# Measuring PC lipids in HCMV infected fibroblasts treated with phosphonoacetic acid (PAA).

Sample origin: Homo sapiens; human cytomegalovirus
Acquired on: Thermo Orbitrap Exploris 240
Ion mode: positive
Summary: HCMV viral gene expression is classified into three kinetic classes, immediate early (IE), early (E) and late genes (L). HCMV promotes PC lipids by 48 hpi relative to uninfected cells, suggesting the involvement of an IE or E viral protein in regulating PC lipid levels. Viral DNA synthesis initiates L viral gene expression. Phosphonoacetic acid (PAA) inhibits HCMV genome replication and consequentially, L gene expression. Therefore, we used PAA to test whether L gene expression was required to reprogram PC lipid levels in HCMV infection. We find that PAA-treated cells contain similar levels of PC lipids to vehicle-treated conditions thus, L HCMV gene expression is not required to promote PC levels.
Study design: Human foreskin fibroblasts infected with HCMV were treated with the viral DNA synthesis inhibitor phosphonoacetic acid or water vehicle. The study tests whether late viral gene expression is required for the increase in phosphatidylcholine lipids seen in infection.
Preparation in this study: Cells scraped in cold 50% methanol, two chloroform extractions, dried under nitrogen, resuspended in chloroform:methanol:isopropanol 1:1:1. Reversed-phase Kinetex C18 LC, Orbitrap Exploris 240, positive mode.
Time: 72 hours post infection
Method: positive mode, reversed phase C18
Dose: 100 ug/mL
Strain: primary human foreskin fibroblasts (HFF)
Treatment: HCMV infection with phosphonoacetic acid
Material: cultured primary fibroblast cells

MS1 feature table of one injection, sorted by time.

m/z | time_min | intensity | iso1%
850.8371 | 13.90 | 2.2e5 | -
771.6990 | 13.90 | 1.4e5 | -
835.2403 | 13.90 | 9.9e4 | -
1019.8981 | 13.90 | 9.6e4 | -
221.1172 | 13.90 | 7.5e4 | -
262.1519 | 13.90 | 6.9e4 | -
691.4049 | 13.90 | 6.4e4 | -
838.8344 | 13.90 | 6.2e4 | -
1014.9419 | 13.91 | 7.7e5 | 67
1056.9895 | 13.91 | 3.1e5 | 65
1099.0360 | 13.93 | 3.3e5 | 84
1085.0210 | 13.93 | 2.2e5 | 95
510.0521 | 13.93 | 1.4e5 | -
574.4465 | 13.93 | 8.5e4 | -
792.7595 | 13.93 | 7.6e4 | -
497.3816 | 13.93 | 7.5e4 | -
707.4907 | 13.94 | 9.9e4 | -
560.8708 | 13.96 | 6.9e4 | -
1004.9939 | 13.96 | 6.7e4 | -
562.4016 | 13.98 | 1.5e5 | -
920.9004 | 13.98 | 1.1e5 | 49
872.8208 | 13.98 | 7.9e4 | -
830.7747 | 13.99 | 2.6e5 | -
976.9264 | 13.99 | 1.3e5 | 68
1240.8449 | 14.01 | 1.5e5 | 110
447.3468 | 14.01 | 8.8e4 | -
762.2185 | 14.01 | 7.2e4 | -
907.2596 | 14.01 | 6.2e4 | -
950.8890 | 14.02 | 1.9e5 | 70
1002.9427 | 14.02 | 1.5e5 | 88
1040.9587 | 14.04 | 1.3e5 | -
946.9159 | 14.04 | 1.2e5 | -
947.9192 | 14.04 | 1.2e5 | -
890.8902 | 14.06 | 1.3e5 | -
796.7906 | 14.07 | 4.7e5 | 54
759.6989 | 14.07 | 4.1e5 | 44
754.7431 | 14.07 | 3.2e5 | 69
810.8062 | 14.07 | 3.1e5 | 47
908.2585 | 14.07 | 9.5e4 | -
550.4099 | 14.07 | 8.0e4 | -
